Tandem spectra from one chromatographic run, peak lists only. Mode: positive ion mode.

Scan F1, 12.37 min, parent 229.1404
90.9807 29, 118.9635 17, 119.9714 31, 145.9543 26, 149.0712 43, 159.9693 44, 163.9652 26, 166.9921 33, 181.9776 37, 183.9747 20, 184.8925 30, 186.0378 36, 189.1135 33, 190.8999 33, 210.1066 47, 210.9937 36, 212.1314 29, 214.1111 26, 229.1395 1000

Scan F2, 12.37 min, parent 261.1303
80.9424 42, 91.9791 53, 147.0793 29, 162.1162 37, 207.8835 37, 210.8714 37, 212.8780 39, 215.1604 26, 217.8986 41, 220.1123 52, 226.8872 83, 251.9228 37, 259.1856 41, 261.1299 1000

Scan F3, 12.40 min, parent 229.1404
119.9746 81, 121.9718 36, 142.9865 33, 144.0750 23, 145.9520 64, 148.0838 39, 163.9639 153, 164.9648 31, 174.0823 82, 181.9756 39, 186.9805 44, 188.9077 39, 189.1063 46, 229.1401 1000

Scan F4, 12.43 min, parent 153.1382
98.0050 27, 112.0732 47, 121.0226 41, 124.1011 43, 125.1070 74, 136.0870 43, 153.1370 1000

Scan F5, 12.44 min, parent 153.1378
111.0561 42, 111.0916 49, 134.0712 36, 153.1371 1000

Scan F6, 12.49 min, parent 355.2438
102.9569 56, 145.0105 100, 148.9248 103, 158.9638 81, 159.9673 63, 181.0868 69, 216.9143 47, 226.9556 72, 353.2225 47, 355.2431 1000

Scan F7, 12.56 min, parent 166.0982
80.9437 82, 82.9416 41, 83.0628 92, 107.0587 72, 124.0875 1000, 125.0779 72, 126.1083 177, 136.0907 119, 147.0891 65, 148.0935 68, 166.1011 744

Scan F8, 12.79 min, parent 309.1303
80.9469 436, 82.9450 176, 138.9090 308, 142.9041 160, 162.9900 80, 173.0939 152, 184.8928 116, 193.0402 128, 231.0452 68, 242.8414 164, 260.8905 80, 267.1898 92, 269.3036 116, 275.0984 80, 307.1655 88, 309.1295 1000

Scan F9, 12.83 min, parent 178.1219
80.9453 781, 91.0536 531, 117.9744 656, 118.9720 625, 119.0466 719, 135.0261 406, 135.9701 1000, 139.0972 656

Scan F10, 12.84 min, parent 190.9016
80.9446 524, 84.0444 691, 104.0076 405, 123.9658 1000, 149.1060 691, 151.1084 429, 166.9671 738, 185.9326 715

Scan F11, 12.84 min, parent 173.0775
130.0583 90, 133.9240 82, 145.0747 34, 173.0784 1000

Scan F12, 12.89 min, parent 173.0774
130.0638 110, 151.9407 62, 159.1107 46, 173.0759 1000

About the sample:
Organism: Mus musculus
MS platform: Bruker impact HD (Q-TOF)
Preparation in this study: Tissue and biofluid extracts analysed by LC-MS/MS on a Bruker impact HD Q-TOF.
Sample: time: embryonic day 17.5
Dataset: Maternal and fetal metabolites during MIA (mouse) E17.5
